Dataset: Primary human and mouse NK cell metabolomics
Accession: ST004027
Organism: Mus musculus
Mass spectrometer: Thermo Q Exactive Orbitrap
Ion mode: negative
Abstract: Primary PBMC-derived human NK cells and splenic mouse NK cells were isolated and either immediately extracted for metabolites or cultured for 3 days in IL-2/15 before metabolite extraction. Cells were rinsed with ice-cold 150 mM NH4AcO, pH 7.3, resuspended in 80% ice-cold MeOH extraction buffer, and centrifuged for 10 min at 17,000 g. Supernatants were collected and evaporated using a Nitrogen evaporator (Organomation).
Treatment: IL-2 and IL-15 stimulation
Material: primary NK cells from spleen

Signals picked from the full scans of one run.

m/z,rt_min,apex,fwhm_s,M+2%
124.012,8.44,2.9e4,18,-
74.993,8.44,2.5e4,29,-
182.975,8.44,2.2e4,47,-
278.043,8.44,1.9e4,12,-
187.133,8.44,1.4e4,52,-
194.082,8.44,1.0e4,15,-
305.012,8.48,2.7e4,14,-
206.075,8.48,2.7e4,132,-
644.532,8.48,1.3e4,16,-
138.987,8.48,1.2e4,21,-
285.171,8.48,8.2e3,17,-
156.012,8.48,6.6e3,17,-
310.902,8.52,1.3e4,27,-
95.024,8.52,1.2e4,86,-
684.044,8.52,1.1e4,28,-
605.524,8.52,9.0e3,19,-
162.947,8.52,7.8e3,15,-
343.125,8.56,3.5e4,20,-
335.171,8.56,1.4e4,249,-
225.077,8.56,1.1e4,17,-
266.011,8.56,1.1e4,22,-
255.197,8.56,9.3e3,76,-
190.080,8.56,9.2e3,22,-
138.982,8.56,6.7e3,22,-
331.140,8.56,5.7e3,15,-
232.924,8.60,3.5e4,32,-
166.957,8.60,1.2e4,34,-
170.045,8.60,1.1e4,10,-
201.040,8.60,1.0e4,78,-
134.972,8.60,6.7e3,10,-
236.030,8.64,2.5e4,17,-
421.169,8.64,1.1e4,25,-
233.924,8.64,8.9e3,13,-
99.019,8.64,7.1e3,20,-
221.066,8.68,2.6e4,92,-
425.137,8.68,1.6e4,15,-
218.067,8.68,9.9e3,12,-
162.048,8.68,9.8e3,49,-
288.058,8.68,8.5e3,22,-
272.089,8.73,3.0e4,15,-
74.024,8.73,2.5e4,22,-
321.088,8.73,1.9e4,15,-
715.050,8.73,1.3e4,27,-
210.113,8.73,9.1e3,27,-
292.149,8.73,8.9e3,47,-
310.130,8.73,8.7e3,17,-
344.033,8.76,1.7e4,12,-
250.101,8.76,1.1e4,32,-
144.074,8.76,8.0e3,14,-
361.187,8.76,6.7e3,27,-
182.952,8.81,1.9e4,72,-
235.082,8.81,1.3e4,127,-
111.044,8.81,1.1e4,122,-
321.012,8.81,1.1e4,15,-
197.020,8.81,1.0e4,22,-
357.192,8.81,9.5e3,37,-
122.025,8.81,8.4e3,79,-
183.139,8.81,8.2e3,17,-
152.011,8.85,3.0e4,17,-
74.992,8.85,2.5e4,24,-
174.088,8.85,1.8e4,19,-
208.020,8.85,1.6e4,19,-
110.071,8.85,1.4e4,195,-
373.187,8.85,1.0e4,49,-
146.050,8.89,3.2e4,17,-
165.025,8.89,2.7e4,29,-
188.056,8.89,1.9e4,12,-
379.116,8.89,1.8e4,19,-
146.037,8.89,1.6e4,17,-
337.063,8.89,1.4e4,12,-
122.984,8.89,1.4e4,15,-
249.150,8.89,1.4e4,59,-
220.147,8.89,1.3e4,93,-
526.168,8.89,1.3e4,12,-
203.129,8.89,1.1e4,58,-
265.093,8.89,1.1e4,44,-
253.145,8.89,1.1e4,32,-
277.093,8.89,9.1e3,29,-
180.066,8.89,8.2e3,32,-
322.008,8.89,8.0e3,15,-
329.112,8.93,3.4e4,12,-
189.040,8.93,2.4e4,64,-
147.042,8.93,2.1e4,17,-
331.055,8.93,1.5e4,10,-
351.094,8.93,1.4e4,17,-
155.001,8.93,9.2e3,20,-
184.097,8.93,8.5e3,20,-
158.053,8.93,7.0e3,34,-
202.003,8.97,1.9e4,12,-
208.046,8.97,1.5e4,12,-
99.032,8.97,1.1e4,168,-
167.071,8.97,1.1e4,15,-
165.076,8.97,7.9e3,42,-
644.533,9.01,2.4e4,20,-
186.025,9.01,1.9e4,20,-
94.983,9.01,1.6e4,52,-
433.999,9.01,1.4e4,77,-
159.029,9.01,1.4e4,77,-
164.954,9.01,1.2e4,131,-
145.000,9.01,1.1e4,69,-
